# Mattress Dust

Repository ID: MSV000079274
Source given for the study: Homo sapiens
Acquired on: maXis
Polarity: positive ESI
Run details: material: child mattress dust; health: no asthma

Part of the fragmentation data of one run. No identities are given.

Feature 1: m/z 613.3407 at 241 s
(613.342,100%),(303.049,3%)

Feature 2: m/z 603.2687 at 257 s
(415.163,100%),(227.058,53%),(245.069,52%),(263.080,33%),(416.165,24%),(246.070,8%),(433.170,8%),(228.060,7%),(209.046,7%),(417.168,6%),(397.154,4%),(264.087,3%),(247.073,3%),(281.092,3%)

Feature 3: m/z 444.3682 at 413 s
(307.262,100%),(444.366,56%),(308.266,33%),(325.271,21%),(245.224,16%),(109.100,13%),(99.043,11%),(263.236,11%),(147.114,8%),(161.129,8%),(133.100,7%),(119.083,7%),(95.086,7%),(123.116,7%),(163.146,7%),(137.094,7%),(246.223,7%),(121.099,6%),(91.053,6%),(107.088,6%),(151.149,6%),(323.259,6%),(264.236,5%),(100.048,5%),(135.119,5%),(179.181,5%),(177.163,5%),(225.181,4%)

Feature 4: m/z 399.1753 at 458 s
(281.246,100%),(282.250,26%),(399.176,24%)

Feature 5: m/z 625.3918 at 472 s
(625.391,100%),(429.315,2%)

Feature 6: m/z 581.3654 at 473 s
(581.365,100%),(254.243,5%)

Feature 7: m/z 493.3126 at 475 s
(493.312,100%),(419.175,4%),(155.068,3%)

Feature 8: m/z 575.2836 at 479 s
(575.283,100%),(455.335,11%),(277.220,4%),(233.191,3%),(121.065,3%),(495.328,3%)

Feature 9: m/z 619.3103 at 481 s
(619.311,100%),(499.361,8%),(500.362,2%),(539.355,1%),(239.084,1%),(265.097,1%)

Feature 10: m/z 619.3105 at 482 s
(619.309,100%),(499.359,7%),(177.109,3%),(133.085,3%),(539.348,2%),(265.100,2%)

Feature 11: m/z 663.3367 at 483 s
(663.338,100%),(543.384,4%),(563.406,2%),(544.388,1%),(562.394,1%)

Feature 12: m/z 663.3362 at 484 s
(663.337,100%),(543.389,5%),(563.406,3%),(544.391,2%),(661.386,2%)

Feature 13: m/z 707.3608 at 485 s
(707.362,100%),(607.432,4%),(587.419,4%),(605.426,4%),(606.430,3%),(608.418,3%),(609.438,2%),(323.146,2%)

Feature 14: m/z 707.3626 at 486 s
(707.363,100%),(607.428,6%),(587.409,3%),(606.430,3%),(588.411,2%),(605.428,1%),(133.083,1%),(705.429,1%)

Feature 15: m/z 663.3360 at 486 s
(663.336,100%),(177.115,7%),(543.378,5%),(561.399,3%),(133.087,3%)

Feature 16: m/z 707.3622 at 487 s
(707.362,100%),(607.430,6%),(605.424,5%),(606.423,4%),(587.412,4%),(588.419,3%),(627.479,3%),(133.088,2%)

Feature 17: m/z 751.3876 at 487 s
(751.387,100%),(651.447,7%),(649.450,4%),(650.458,3%),(631.450,3%),(632.447,3%),(283.262,2%)

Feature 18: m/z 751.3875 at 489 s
(751.389,100%),(651.459,8%),(649.453,6%),(650.447,5%)

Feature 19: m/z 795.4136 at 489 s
(795.417,100%),(695.477,11%),(694.464,10%),(693.473,7%),(675.475,5%)

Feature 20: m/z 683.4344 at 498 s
(683.434,100%),(597.337,3%)

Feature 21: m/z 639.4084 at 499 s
(639.408,100%),(553.299,1%)

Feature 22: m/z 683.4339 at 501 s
(683.434,100%)

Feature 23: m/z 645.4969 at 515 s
(133.086,100%),(177.111,72%),(169.193,36%),(257.246,33%),(221.134,32%),(627.474,28%),(161.117,21%),(213.220,21%)

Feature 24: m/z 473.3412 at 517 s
(473.343,100%),(472.295,5%)

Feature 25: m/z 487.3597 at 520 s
(487.359,100%)

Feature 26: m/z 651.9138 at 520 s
(651.911,100%),(649.444,19%),(166.090,8%),(377.213,8%),(333.193,6%),(419.225,6%),(133.086,5%),(177.111,5%),(289.165,5%),(144.075,5%)

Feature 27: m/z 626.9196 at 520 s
(177.111,100%),(133.085,98%),(377.216,54%),(144.077,49%),(333.188,48%),(375.204,29%),(289.164,24%),(625.367,23%),(166.087,21%),(443.293,19%),(221.138,19%),(331.178,18%),(210.116,18%),(613.350,17%),(371.250,17%),(413.278,16%)

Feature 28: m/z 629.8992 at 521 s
(629.898,100%),(133.086,10%),(166.089,8%),(333.188,7%),(177.110,5%),(144.077,5%),(463.256,5%),(188.093,5%),(221.138,4%),(371.230,4%),(289.159,3%)

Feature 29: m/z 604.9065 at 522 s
(133.086,100%),(177.112,50%),(144.076,45%),(333.186,38%),(377.215,35%),(289.162,25%),(188.102,20%),(221.136,18%),(166.087,16%),(419.232,15%),(399.274,15%),(265.167,13%),(271.258,11%),(102.068,11%),(131.073,11%),(305.251,11%),(117.092,11%),(375.197,11%),(413.286,10%)

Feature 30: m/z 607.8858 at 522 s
(607.885,100%),(605.422,13%),(177.110,6%),(377.214,6%),(144.078,6%),(133.084,5%),(166.090,5%),(188.100,4%),(232.126,3%),(221.139,2%),(333.186,2%)

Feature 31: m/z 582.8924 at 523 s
(133.085,100%),(144.076,47%),(177.113,45%),(333.186,44%),(377.214,34%),(166.089,33%),(188.101,30%),(421.242,27%),(289.164,25%),(221.137,24%),(375.195,22%),(155.095,20%),(134.085,17%),(210.112,17%),(443.290,17%),(131.069,16%),(199.097,16%),(201.111,16%),(419.232,14%),(378.216,14%),(117.091,12%)

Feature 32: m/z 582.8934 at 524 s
(133.085,100%),(333.188,75%),(177.111,73%),(144.075,71%),(166.089,50%),(377.210,45%),(221.137,36%),(289.161,33%),(551.313,25%),(134.093,23%),(375.200,21%),(569.312,20%),(210.114,19%),(421.239,18%),(334.194,18%),(232.133,15%),(131.066,14%),(399.277,14%),(419.228,14%)

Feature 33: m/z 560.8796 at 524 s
(133.084,100%),(144.076,85%),(177.112,71%),(377.214,63%),(333.190,63%),(166.089,62%),(221.137,44%),(289.160,38%),(102.068,32%),(334.187,31%),(188.104,30%),(419.227,24%),(210.116,23%),(155.099,22%),(399.270,20%),(124.081,19%),(375.193,18%),(209.113,18%),(525.287,18%),(481.260,18%),(378.224,17%),(463.253,17%)

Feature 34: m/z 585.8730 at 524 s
(585.872,100%),(133.085,7%),(177.111,7%),(144.074,5%),(582.861,5%),(166.088,4%),(377.213,3%),(333.185,3%),(221.139,3%),(188.098,3%),(582.360,2%)

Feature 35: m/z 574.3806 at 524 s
(283.260,100%),(215.128,80%),(133.085,71%),(177.109,34%),(284.266,30%),(289.160,29%),(333.187,24%),(377.219,21%),(572.444,18%),(216.130,17%)

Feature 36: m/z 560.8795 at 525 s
(177.111,100%),(133.085,89%),(144.075,78%),(333.187,72%),(377.213,63%),(221.138,48%),(166.089,40%),(188.101,38%),(289.160,33%),(124.079,26%),(378.216,24%),(421.236,24%),(419.221,22%),(183.210,20%),(443.295,17%),(309.185,17%),(385.247,17%),(331.169,16%),(271.264,16%),(391.176,16%),(463.255,15%),(413.284,15%)

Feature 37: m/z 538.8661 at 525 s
(133.085,100%),(177.111,71%),(144.075,53%),(333.185,50%),(166.088,31%),(289.162,28%),(377.209,24%),(175.096,21%),(102.066,19%),(131.071,17%),(331.171,16%),(265.160,14%),(146.094,13%),(221.136,13%),(290.164,13%),(188.101,12%),(419.222,12%),(525.287,12%),(232.126,12%),(463.256,12%),(421.238,12%),(117.092,11%)

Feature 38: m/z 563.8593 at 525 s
(563.859,100%),(144.075,6%),(561.398,6%),(177.112,5%),(221.136,4%),(133.084,4%),(166.088,4%),(333.188,4%),(377.212,3%),(560.851,3%),(378.215,2%),(419.220,2%),(334.187,2%),(210.115,2%),(331.176,1%),(561.857,1%),(290.163,1%),(560.344,1%),(399.272,1%),(188.098,1%),(421.235,1%),(435.207,1%)

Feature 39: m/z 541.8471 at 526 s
(541.846,100%),(133.084,8%),(333.187,6%),(177.110,5%),(166.089,3%),(289.159,3%),(221.137,2%),(340.322,2%),(538.839,2%),(377.211,2%),(144.076,2%),(375.206,2%),(188.103,2%),(399.266,1%),(413.286,1%),(539.339,1%),(334.192,1%),(463.250,1%),(102.066,1%)

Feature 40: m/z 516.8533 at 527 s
(133.085,100%),(177.110,71%),(333.185,69%),(377.211,57%),(144.075,45%),(188.102,38%),(166.089,35%),(221.138,30%),(289.161,23%),(399.274,20%),(375.193,19%),(102.064,16%),(419.223,16%),(463.251,14%),(178.113,14%),(210.116,12%),(175.097,11%),(309.191,11%)

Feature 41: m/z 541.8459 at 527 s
(541.845,100%),(133.086,6%),(177.109,6%),(144.077,6%),(333.186,5%),(538.838,5%),(340.316,4%),(166.089,4%),(377.211,4%),(375.197,4%),(289.158,3%),(539.342,2%),(413.279,2%),(378.213,2%),(188.101,2%)

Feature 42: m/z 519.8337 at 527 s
(519.833,100%),(133.083,5%),(377.213,5%),(333.186,4%),(517.367,4%),(144.076,4%),(177.109,3%),(166.087,3%),(517.329,3%),(516.823,2%),(359.207,2%),(289.161,2%),(188.099,2%),(334.194,1%),(134.085,1%),(221.137,1%)

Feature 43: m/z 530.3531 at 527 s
(133.085,100%),(177.109,99%),(377.211,80%),(333.187,64%),(144.076,58%),(289.162,47%),(443.294,44%),(221.137,44%),(413.285,38%),(463.250,37%),(283.174,34%),(421.242,33%),(146.089,32%)

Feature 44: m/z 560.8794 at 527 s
(177.109,100%),(333.185,67%),(166.087,61%),(144.075,54%),(399.271,51%),(519.318,45%),(133.087,44%),(289.160,44%),(233.075,40%),(519.831,40%)

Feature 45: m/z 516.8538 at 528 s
(133.085,100%),(177.110,75%),(144.076,56%),(333.187,52%),(166.089,46%),(377.214,40%),(289.160,30%),(188.102,26%),(221.135,18%),(375.203,16%),(421.236,14%),(378.212,13%),(265.159,13%),(385.259,13%),(331.172,12%),(199.097,11%),(419.230,11%),(494.813,11%),(155.096,11%)

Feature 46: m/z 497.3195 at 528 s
(497.319,100%),(133.084,5%),(177.111,5%),(333.186,3%),(494.308,3%),(494.811,3%),(289.158,3%),(166.091,2%),(144.076,2%),(377.208,2%),(221.135,2%),(375.201,2%),(495.311,1%),(334.191,1%),(481.263,1%),(378.219,1%),(376.198,1%),(472.297,1%),(102.064,1%),(331.175,1%),(413.282,1%),(421.241,1%)

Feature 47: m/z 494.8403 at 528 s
(133.085,100%),(177.111,92%),(144.075,70%),(333.187,66%),(377.213,59%),(166.088,38%),(289.161,31%),(221.137,29%),(481.258,28%),(375.195,28%),(188.102,25%),(419.225,18%),(399.273,17%),(277.096,17%),(131.070,17%),(413.282,17%),(102.065,16%),(378.215,15%),(443.293,15%),(265.159,13%),(331.176,13%)

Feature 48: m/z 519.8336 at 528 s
(519.832,100%),(517.367,9%),(144.076,9%),(177.109,6%),(166.089,5%),(133.085,5%),(333.190,5%),(517.321,4%),(377.218,4%),(188.100,3%),(289.159,3%),(400.278,3%),(221.138,3%),(334.196,2%),(413.281,2%),(516.819,2%)

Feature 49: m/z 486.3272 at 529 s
(333.186,100%),(133.085,98%),(144.078,58%),(177.111,58%),(377.212,44%),(289.160,35%),(102.067,26%),(166.089,24%),(375.197,22%),(481.261,22%),(413.290,21%),(419.229,21%),(421.239,20%),(146.090,20%),(399.268,19%),(378.215,18%),(463.241,16%),(117.088,16%),(188.103,15%),(134.087,14%),(265.157,13%),(334.187,12%),(479.251,12%)

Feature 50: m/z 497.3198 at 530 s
(497.318,100%),(133.084,8%),(177.112,5%),(494.315,4%),(144.076,4%),(333.187,3%),(494.813,3%),(377.213,3%),(495.313,3%),(289.165,2%),(481.261,2%),(399.274,2%),(221.135,2%),(188.102,1%),(437.231,1%),(334.192,1%),(166.088,1%),(375.193,1%),(173.078,1%),(419.223,1%)

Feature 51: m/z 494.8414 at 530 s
(177.111,100%),(133.086,83%),(144.076,78%),(377.211,52%),(333.187,48%),(289.161,44%),(166.089,36%),(481.258,34%),(188.102,26%),(375.197,25%),(221.136,24%),(124.079,20%),(334.192,16%),(89.058,15%),(419.229,14%),(399.270,14%),(421.245,14%),(378.221,13%),(443.300,13%),(482.259,13%)
